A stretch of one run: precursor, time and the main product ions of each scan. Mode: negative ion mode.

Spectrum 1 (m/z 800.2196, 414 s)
[763.993,4],
[756.221,4],
[702.196,55],
[696.528,4],
[684.288,4],
[684.174,4],
[680.151,4],
[672.265,4],
[665.980,4],
[652.008,4],
[632.018,4],
[628.057,100],
[606.076,17],
[585.047,9],
[538.124,4],
[513.019,4],
[494.964,4],
[483.989,4],
[444.944,4],
[443.990,9],
[424.954,4],
[418.102,4],
[402.004,4],
[393.066,4],
[383.959,4],
[328.971,4],
[124.009,4],
[96.960,9]

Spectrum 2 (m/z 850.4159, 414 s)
[847.733,100]

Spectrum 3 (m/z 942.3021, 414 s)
[850.366,100],
[844.275,29],
[832.329,3],
[606.079,3]

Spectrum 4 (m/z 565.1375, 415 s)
[521.219,26],
[485.156,87],
[477.178,17],
[389.070,17],
[345.061,9],
[339.093,9],
[325.124,9],
[313.114,9],
[308.074,17],
[307.057,17],
[306.080,17],
[305.051,17],
[304.052,17],
[272.091,17],
[271.042,17],
[260.046,9],
[258.056,17],
[253.035,9],
[238.093,17],
[225.045,9],
[224.066,17],
[193.035,9],
[131.043,17],
[112.951,17],
[110.985,9],
[103.038,17],
[96.959,100],
[87.005,26]

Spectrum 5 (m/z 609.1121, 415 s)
[565.107,100],
[485.153,50],
[404.997,75],
[402.985,50],
[388.001,100],
[386.991,75],
[384.981,100],
[323.039,25],
[321.044,50],
[308.028,25],
[306.023,25],
[305.011,25],
[303.051,25],
[300.035,25],
[295.005,25],
[285.047,25],
[284.040,25],
[283.043,50],
[282.042,25],
[275.960,25],
[274.957,25],
[262.955,50],
[224.074,25],
[160.932,25],
[158.917,25],
[157.004,25],
[113.029,25],
[96.969,25]

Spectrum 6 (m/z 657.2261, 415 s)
[655.151,9],
[628.047,91],
[617.672,9],
[614.171,9],
[613.165,9],
[595.405,9],
[585.006,9],
[577.232,100],
[533.196,52],
[513.009,8],
[511.152,8],
[503.231,8],
[502.219,8],
[495.018,9],
[485.326,9],
[485.119,18],
[482.102,9],
[463.155,9],
[431.167,9],
[425.084,9],
[424.966,9],
[413.171,9],
[401.993,9],
[387.160,18],
[272.091,9],
[193.011,9],
[175.016,9],
[96.959,9]

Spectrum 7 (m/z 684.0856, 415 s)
[666.052,61],
[657.196,100],
[648.013,52],
[640.174,10],
[630.045,19],
[628.050,10],
[586.091,10],
[577.215,10],
[568.064,19],
[562.018,10],
[550.059,10],
[533.219,38],
[526.098,19],
[512.147,10],
[508.094,10],
[480.977,29],
[462.962,38],
[444.953,48],
[401.010,19],
[384.987,29],
[382.987,38],
[378.023,19],
[337.052,10],
[323.004,10],
[300.042,10],
[282.042,38],
[172.019,10],
[96.962,10]

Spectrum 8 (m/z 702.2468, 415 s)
[684.262,15],
[684.049,23],
[666.288,8],
[666.059,8],
[648.038,15],
[586.098,8],
[562.035,6],
[561.592,6],
[553.426,6],
[546.173,6],
[542.475,6],
[542.164,15],
[541.595,6],
[540.180,6],
[539.634,6],
[538.362,8],
[538.140,100],
[526.110,6],
[481.075,8],
[462.947,8],
[444.965,8],
[390.746,6],
[378.026,6],
[355.092,6],
[347.053,6],
[346.056,8],
[321.059,8],
[175.025,8]

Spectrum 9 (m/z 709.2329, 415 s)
[706.918,18],
[702.192,72],
[650.029,18],
[642.167,18],
[629.255,36],
[622.158,100],
[613.053,54],
[611.151,18],
[606.066,18],
[603.232,16],
[597.365,16],
[594.230,16],
[593.185,16],
[562.148,18],
[538.147,36],
[469.166,36],
[384.987,18],
[339.073,16],
[333.019,16],
[299.089,16],
[283.136,16],
[279.111,16],
[275.027,16],
[234.062,16],
[233.024,16],
[219.060,18],
[167.995,16],
[96.956,18]

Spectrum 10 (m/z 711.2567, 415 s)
[709.199,100],
[653.246,12],
[652.026,12],
[651.036,69],
[650.487,12],
[650.018,14],
[647.226,12],
[631.245,12],
[629.231,28],
[629.058,14],
[624.147,14],
[622.165,14],
[615.251,12],
[615.066,55],
[614.059,14],
[613.335,12],
[613.193,14],
[613.088,14],
[612.239,12],
[608.005,14],
[607.021,14],
[606.083,12],
[603.201,12],
[539.070,14],
[535.126,14],
[531.193,14],
[386.088,42],
[78.962,12]

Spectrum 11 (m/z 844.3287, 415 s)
[841.635,9],
[746.249,4],
[711.338,4],
[711.229,27],
[711.038,9],
[684.986,4],
[680.228,13],
[672.210,4],
[651.054,4],
[650.014,4],
[615.052,4],
[569.180,100],
[551.177,13],
[509.172,9],
[491.154,4],
[405.115,4],
[386.068,9],
[292.101,36],
[175.023,4],
[157.013,9],
[129.018,4],
[87.016,4]

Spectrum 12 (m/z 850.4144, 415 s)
[844.304,100],
[832.349,64]

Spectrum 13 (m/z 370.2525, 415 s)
[353.201,100],
[258.126,100],
[243.172,100],
[225.159,100],
[199.175,100],
[175.027,86],
[168.079,86],
[166.017,86],
[164.907,86],
[144.069,86],
[143.042,86],
[141.067,86],
[136.984,86],
[125.006,86],
[110.061,86],
[100.046,86],
[98.961,86],
[96.967,100],
[95.954,86],
[89.032,86],
[87.005,86],
[85.999,86],
[85.026,86],
[84.017,86],
[83.056,100],
[72.990,100],
[58.032,86],
[41.998,86]

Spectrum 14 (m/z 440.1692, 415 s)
[422.039,100],
[396.171,50],
[370.230,100],
[353.204,50],
[342.086,100],
[334.117,50],
[243.023,43],
[220.037,50],
[203.991,50],
[200.942,50],
[200.088,43],
[199.010,43],
[185.055,43],
[172.006,43],
[156.041,43],
[155.056,43],
[152.996,43],
[136.965,43],
[131.026,43],
[127.042,43],
[124.006,43],
[122.978,43],
[119.020,43],
[98.019,43],
[96.963,100],
[95.030,43],
[78.961,43],
[61.990,43]

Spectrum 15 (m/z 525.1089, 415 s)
[435.072,12],
[416.976,11],
[413.163,12],
[406.186,11],
[405.099,11],
[395.137,11],
[391.102,11],
[379.996,25],
[376.195,11],
[370.068,11],
[361.091,11],
[355.055,11],
[354.345,11],
[353.069,100],
[291.077,12],
[265.054,12],
[195.055,37],
[193.037,12],
[177.039,12],
[175.032,25],
[171.005,12],
[158.923,12],
[157.011,25],
[115.038,12],
[96.965,12],
[87.011,25],
[85.030,12],
[68.997,12]

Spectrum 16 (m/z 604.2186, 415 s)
[561.149,11],
[560.178,11],
[543.140,11],
[542.164,11],
[485.091,11],
[454.112,21],
[441.111,11],
[432.163,11],
[402.983,100],
[401.087,42],
[399.094,11],
[384.984,32],
[383.111,21],
[381.982,11],
[381.013,11],
[380.021,21],
[362.000,11],
[346.043,11],
[341.110,11],
[322.095,11],
[305.011,11],
[282.026,11],
[281.094,11],
[272.966,11],
[167.011,9],
[166.015,9],
[158.931,11],
[96.962,21]

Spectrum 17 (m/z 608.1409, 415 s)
[528.153,8],
[510.095,12],
[436.122,12],
[405.000,33],
[403.985,12],
[402.989,21],
[386.986,100],
[385.988,38],
[384.976,43],
[364.002,48],
[363.014,21],
[362.013,21],
[325.035,21],
[324.033,8],
[323.029,29],
[307.025,8],
[302.039,8],
[301.048,12],
[300.050,8],
[284.045,26],
[283.037,12],
[282.042,16],
[274.962,12],
[273.959,8],
[272.962,8],
[158.923,8],
[96.970,12],
[78.961,12]

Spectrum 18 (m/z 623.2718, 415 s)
[623.274,16],
[608.088,100],
[535.220,11],
[451.116,11],
[407.163,16],
[405.005,11],
[386.980,5],
[385.983,11],
[384.984,11],
[381.024,5],
[380.012,5],
[362.992,5],
[319.159,5],
[302.054,5],
[282.040,5],
[259.102,5],
[244.078,11],
[233.072,83],
[215.081,5],
[189.092,5],
[185.052,11],
[171.003,61],
[144.064,5],
[118.053,5],
[117.073,5],
[100.037,5],
[87.007,27],
[78.957,11]

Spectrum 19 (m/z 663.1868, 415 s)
[645.237,40],
[623.196,20],
[579.239,20],
[566.980,20],
[565.128,20],
[563.135,20],
[541.066,80],
[540.072,20],
[523.182,20],
[503.152,20],
[435.052,40],
[407.126,20],
[383.098,20],
[341.110,100],
[330.324,20],
[325.071,20],
[281.087,20],
[259.091,40],
[251.081,20],
[233.076,40],
[221.070,20],
[179.054,60],
[175.068,20],
[171.003,20],
[161.045,80],
[119.035,20],
[101.026,20],
[73.028,20]

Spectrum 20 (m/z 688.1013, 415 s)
[670.245,10],
[663.154,41],
[663.035,10],
[629.217,10],
[629.065,10],
[628.037,100],
[625.212,9],
[624.007,9],
[606.052,10],
[592.201,9],
[590.253,9],
[585.027,9],
[584.252,9],
[546.174,9],
[545.954,9],
[541.056,9],
[540.056,9],
[538.128,10],
[535.936,9],
[517.981,9],
[510.143,9],
[424.963,20],
[333.052,9],
[325.068,9],
[313.189,9],
[307.040,9],
[303.945,9],
[144.066,9]

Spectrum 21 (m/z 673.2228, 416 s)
[655.328,50],
[629.125,25],
[593.220,100],
[561.143,25],
[501.137,25],
[361.166,21],
[333.039,50],
[319.109,21],
[307.067,21],
[304.008,25],
[290.717,21],
[286.007,21],
[285.050,21],
[243.019,25],
[242.008,21],
[233.072,25],
[232.024,21],
[230.007,25],
[219.989,21],
[217.033,21],
[216.003,21],
[208.033,21],
[205.014,21],
[191.012,21],
[181.004,21],
[171.010,25],
[124.006,21],
[87.005,21]

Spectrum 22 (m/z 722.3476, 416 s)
[673.202,100],
[662.286,25],
[660.262,25],
[606.076,25],
[601.208,25],
[600.206,21],
[593.265,50],
[580.207,21],
[578.735,21],
[568.242,21],
[563.265,21],
[550.165,25],
[549.183,21],
[540.040,25],
[524.253,21],
[496.222,21],
[490.199,21],
[486.001,21],
[458.047,25],
[346.143,25],
[300.042,21],
[297.109,21],
[268.937,21],
[262.996,21],
[256.940,21],
[253.044,21],
[245.979,21],
[73.028,21]

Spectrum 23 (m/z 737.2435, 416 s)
[722.321,60],
[693.224,20],
[649.212,40],
[639.204,20],
[590.174,17],
[588.175,17],
[565.201,20],
[559.117,17],
[550.178,17],
[547.179,40],
[515.288,17],
[515.132,100],
[387.069,40],
[297.155,17],
[285.066,17],
[278.068,17],
[272.089,17],
[217.056,17],
[215.044,17],
[176.021,17],
[175.031,20],
[170.047,17],
[166.969,40],
[165.999,20],
[163.066,17],
[113.027,17],
[96.969,17],
[85.032,17]

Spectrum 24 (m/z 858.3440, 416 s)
[855.661,40],
[737.229,80],
[668.245,40],
[586.159,40],
[447.179,40],
[410.123,100],
[309.077,40]

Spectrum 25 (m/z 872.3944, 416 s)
[858.294,100]

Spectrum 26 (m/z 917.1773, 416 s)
[899.128,5],
[872.370,11],
[458.059,100],
[333.042,11],
[282.030,5],
[259.050,5]

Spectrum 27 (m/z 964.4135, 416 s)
[961.368,60],
[917.109,100],
[902.397,40],
[706.298,80],
[458.068,40]

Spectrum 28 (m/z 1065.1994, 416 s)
[964.372,74],
[862.049,7],
[606.080,100],
[458.074,4]

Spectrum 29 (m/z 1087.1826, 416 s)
[1065.137,15],
[1000.650,4],
[975.129,4],
[966.372,4],
[964.398,4],
[962.126,4],
[936.520,4],
[918.906,4],
[907.423,4],
[893.306,4],
[884.027,15],
[753.087,10],
[609.069,4],
[607.042,4],
[606.447,4],
[606.087,100],
[603.419,4],
[560.021,4],
[492.183,4],
[480.028,4],
[459.711,4],
[459.064,4],
[458.065,5],
[403.996,4],
[353.077,4],
[284.080,4],
[212.963,4],
[195.914,4]

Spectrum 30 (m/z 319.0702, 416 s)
[301.021,18],
[241.020,18],
[200.052,100],
[195.090,18],
[174.945,18],
[166.062,36],
[156.065,36],
[154.055,18],
[129.047,18],
[124.009,18],
[122.071,18],
[120.058,18],
[115.008,36],
[112.011,36],
[103.042,36],
[101.022,18],
[97.030,18],
[87.011,89],
[85.033,36],
[78.961,18],
[73.036,18],
[72.008,15],
[68.998,15],
[67.019,15],
[61.990,18],
[59.991,15],
[59.012,18],
[57.039,15]

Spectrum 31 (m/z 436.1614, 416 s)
[418.113,6],
[376.047,6],
[349.095,100],
[346.046,6],
[331.093,17],
[322.151,11],
[318.032,11],
[314.112,23],
[313.082,47],
[289.081,17],
[280.136,11],
[269.095,6],
[254.058,6],
[247.077,11],
[234.040,6],
[225.062,6],
[200.003,6],
[187.107,11],
[168.064,6],
[154.029,6],
[142.980,6],
[126.053,5],
[122.972,5],
[119.974,5],
[114.019,5],
[112.957,5],
[87.007,6],
[41.004,5]

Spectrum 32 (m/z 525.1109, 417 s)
[380.015,6],
[353.069,50],
[333.052,6],
[315.037,9],
[282.025,50],
[265.056,6],
[264.016,6],
[259.043,31],
[220.035,13],
[208.027,59],
[195.051,18],
[191.041,3],
[181.021,3],
[179.996,3],
[179.037,6],
[177.033,6],
[175.023,9],
[166.017,23],
[157.015,9],
[124.007,100],
[114.999,9],
[113.023,6],
[101.023,9],
[87.007,9],
[85.028,6],
[80.967,9],
[73.027,6],
[71.007,3]

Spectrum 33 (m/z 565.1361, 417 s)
[529.093,20],
[525.079,20],
[521.203,60],
[485.146,100],
[477.187,60],
[431.077,20],
[425.134,20],
[372.128,20],
[357.152,20],
[353.071,20],
[313.102,20],
[308.057,20],
[307.066,20],
[306.045,20],
[305.041,20],
[304.060,40],
[272.082,40],
[271.040,20],
[260.064,20],
[258.054,40],
[243.016,20],
[224.064,20],
[186.032,20],
[179.045,20],
[145.062,20],
[112.959,40],
[96.959,60],
[87.005,40]

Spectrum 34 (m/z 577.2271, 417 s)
[565.238,33],
[565.097,100],
[559.216,67],
[533.222,33],
[521.190,33],
[477.163,33],
[462.167,100],
[428.010,29],
[414.114,33],
[405.183,29],
[405.062,33],
[397.139,29],
[393.033,29],
[387.138,29],
[360.979,29],
[306.055,33],
[285.078,33],
[257.257,29],
[256.924,29],
[256.046,29],
[255.094,29],
[253.042,67],
[171.014,33],
[157.008,33],
[146.042,67],
[124.998,33],
[96.955,33],
[59.013,67]

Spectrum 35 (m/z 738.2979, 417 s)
[694.271,50],
[577.181,50],
[566.250,50],
[522.166,50],
[521.184,50],
[519.197,43],
[515.132,100],
[506.186,50],
[502.002,43],
[488.020,43],
[482.791,43],
[480.037,43],
[479.203,43],
[477.172,43],
[457.217,43],
[455.973,43],
[452.134,43],
[394.014,43],
[392.114,43],
[387.082,43],
[353.069,43],
[347.103,43],
[285.059,43],
[272.091,43],
[227.105,43],
[226.991,43],
[216.055,43],
[162.043,43]

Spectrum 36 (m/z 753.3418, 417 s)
[738.244,6],
[655.202,6],
[393.144,100],
[188.090,6],
[144.067,6],
[103.002,11]

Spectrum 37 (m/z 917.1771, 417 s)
[458.061,100],
[333.049,7]

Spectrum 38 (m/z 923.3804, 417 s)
[920.440,13],
[917.300,13],
[917.113,89],
[747.056,13],
[738.244,11],
[665.233,13],
[644.070,11],
[640.167,11],
[614.080,11],
[606.048,11],
[583.043,11],
[582.056,11],
[480.034,13],
[459.759,11],
[459.069,11],
[458.522,11],
[458.061,100],
[457.902,11],
[449.077,11],
[434.120,11],
[357.168,11],
[333.047,13],
[325.180,11],
[291.029,11],
[282.030,25],
[273.017,11],
[259.061,11],
[236.057,11]

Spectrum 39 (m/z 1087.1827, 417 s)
[1083.695,9],
[923.316,19],
[884.051,28],
[833.355,8],
[818.984,8],
[815.280,8],
[795.039,8],
[753.048,9],
[608.084,8],
[607.894,8],
[607.572,8],
[607.076,8],
[606.069,100],
[605.706,8],
[604.192,8],
[592.782,8],
[550.000,8],
[541.991,8],
[519.997,8],
[482.050,8],
[480.028,9],
[462.046,19],
[458.049,8],
[383.975,8],
[358.024,8],
[305.836,8],
[282.028,8],
[96.956,8]

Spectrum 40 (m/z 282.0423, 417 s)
[264.023,25],
[220.033,25],
[208.015,25],
[180.037,50],
[166.019,50],
[150.028,25],
[139.043,21],
[136.011,25],
[131.031,21],
[128.030,21],
[126.001,25],
[124.004,100],
[120.965,21],
[115.053,21],
[113.062,21],
[110.021,21],
[109.031,25],
[106.978,21],
[101.025,75],
[99.042,21],
[89.025,25],
[84.891,21],
[80.971,50],
[79.959,50],
[78.962,21],
[74.994,25],
[59.016,25],
[43.003,21]

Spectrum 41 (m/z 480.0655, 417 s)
[406.041,20],
[355.023,21],
[333.047,6],
[304.011,100],
[286.004,32],
[281.023,12],
[260.017,43],
[259.052,8],
[242.003,45],
[232.028,10],
[230.005,22],
[224.001,8],
[219.991,10],
[215.999,13],
[214.021,8],
[208.029,34],
[200.001,4],
[192.036,4],
[175.023,6],
[171.032,4],
[157.018,6],
[143.033,4],
[125.022,4],
[124.007,10],
[115.010,6],
[96.962,4],
[87.007,6],
[85.027,6]

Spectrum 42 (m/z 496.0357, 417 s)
[479.043,75],
[451.062,50],
[406.044,50],
[380.018,75],
[333.994,50],
[319.978,100],
[304.018,50],
[301.963,75],
[300.047,100],
[282.042,50],
[277.971,50],
[276.002,75],
[260.030,50],
[259.050,75],
[257.986,75],
[231.959,25],
[229.984,50],
[215.995,50],
[208.039,25],
[192.029,25],
[175.021,50],
[158.922,100],
[157.006,25],
[138.980,25],
[124.000,25],
[115.007,25],
[113.021,25],
[78.963,25]

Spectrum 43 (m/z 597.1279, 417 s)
[595.220,5],
[553.261,5],
[517.130,10],
[505.058,5],
[499.138,5],
[425.096,5],
[417.031,100],
[416.850,4],
[415.732,4],
[408.145,4],
[355.076,5],
[353.074,5],
[351.104,10],
[333.049,5],
[259.014,5],
[221.074,4],
[210.983,4],
[192.986,5],
[171.003,10],
[157.047,4],
[149.050,4],
[146.032,4],
[128.003,4],
[125.027,4],
[115.004,5],
[113.024,4],
[103.002,4],
[96.962,5]

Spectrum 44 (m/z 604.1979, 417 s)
[597.104,42],
[586.190,10],
[560.137,10],
[524.178,10],
[503.127,21],
[485.115,42],
[454.106,10],
[453.115,10],
[417.028,21],
[403.005,21],
[401.095,100],
[384.992,10],
[383.122,10],
[380.012,52],
[362.021,10],
[321.130,10],
[298.125,10],
[282.018,21],
[272.954,10],
[264.011,10],
[221.068,10],
[179.056,21],
[161.039,10],
[158.926,21],
[152.007,31],
[119.035,21],
[101.028,9],
[96.969,21]

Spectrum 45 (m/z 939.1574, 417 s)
[921.097,11],
[815.236,5],
[814.089,11],
[763.069,11],
[745.063,5],
[736.019,5],
[725.144,5],
[723.333,5],
[647.065,11],
[605.039,22],
[604.164,27],
[604.033,5],
[480.037,75],
[458.055,100],
[406.021,5],
[401.081,11],
[380.012,11],
[333.042,22],
[304.025,5],
[282.032,11],
[281.092,5],
[280.004,5],
[275.102,5],
[246.150,5],
[242.023,5],
[238.039,5],
[215.995,5],
[208.025,5]

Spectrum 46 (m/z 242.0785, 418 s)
[225.148,29],
[200.060,29],
[178.076,29],
[165.016,29],
[161.902,29],
[126.038,29],
[124.003,29],
[115.038,29],
[96.963,33],
[95.047,29],
[92.047,29],
[86.062,29],
[83.052,33],
[80.966,29],
[78.961,100],
[61.988,29],
[59.013,29]

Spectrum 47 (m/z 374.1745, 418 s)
[333.060,100],
[312.049,4],
[268.140,4],
[259.025,4],
[241.012,31],
[227.099,4],
[171.006,13],
[167.087,4],
[158.043,4],
[152.998,78],
[152.035,4],
[146.049,4],
[145.062,4],
[141.067,4],
[137.106,4],
[128.040,8],
[125.008,4],
[124.011,4],
[116.076,4],
[112.014,4],
[102.054,4],
[100.041,4],
[96.956,4],
[87.009,4],
[84.048,4],
[78.961,17],
[61.994,4],
[59.014,4]

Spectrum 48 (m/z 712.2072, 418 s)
[682.304,4],
[650.015,4],
[632.195,4],
[606.076,100],
[582.745,3],
[577.945,3],
[575.693,3],
[573.033,3],
[569.697,3],
[568.252,3],
[553.231,3],
[553.102,3],
[538.646,3],
[532.055,3],
[528.121,3],
[526.120,4],
[479.991,4],
[402.988,11],
[384.990,11],
[362.016,11],
[333.060,4],
[323.022,4],
[300.045,8],
[282.044,8],
[272.962,4],
[175.027,4],
[170.999,4],
[158.921,8]

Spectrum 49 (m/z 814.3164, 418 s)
[732.182,11],
[712.144,21],
[711.807,9],
[710.978,9],
[703.247,9],
[702.192,11],
[697.278,9],
[695.253,9],
[672.101,9],
[660.248,9],
[641.149,9],
[638.032,9],
[628.065,9],
[627.276,9],
[606.052,9],
[594.083,11],
[480.034,100],
[406.021,11],
[396.120,9],
[394.132,9],
[356.128,9],
[351.031,9],
[333.024,9],
[324.025,9],
[304.008,11],
[293.089,11],
[257.079,11],
[219.974,11]

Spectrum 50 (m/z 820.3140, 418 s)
[814.273,75],
[814.097,25],
[740.185,50],
[702.256,21],
[666.466,21],
[666.259,21],
[665.269,21],
[654.163,25],
[648.067,21],
[647.005,21],
[631.146,25],
[622.267,21],
[614.244,25],
[513.204,100],
[512.202,50],
[498.165,50],
[481.042,25],
[480.161,75],
[480.034,25],
[339.099,100],
[298.025,21],
[287.056,21],
[284.033,21],
[279.069,25],
[276.019,21],
[253.991,21],
[235.071,21],
[214.002,21]

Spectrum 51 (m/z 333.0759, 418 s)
[259.021,4],
[241.012,67],
[171.005,12],
[152.996,100],
[96.969,7],
[78.959,27]

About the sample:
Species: Haliotis discus hannai
Instrument: ABI Sciex 5600 TripleTOF
Material: hepatopancreas
Treatment: 31 °C acute heat for 3 hours
Acclimation: 30 °C for 62 days
Method: negative ion mode, HILIC
Run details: heat exposure: group H exposure to 31°C for 3hours; chromatography: HILIC; Acquity UPLC BEH Amide (100 x 2.1mm, 1.7µm)
Title: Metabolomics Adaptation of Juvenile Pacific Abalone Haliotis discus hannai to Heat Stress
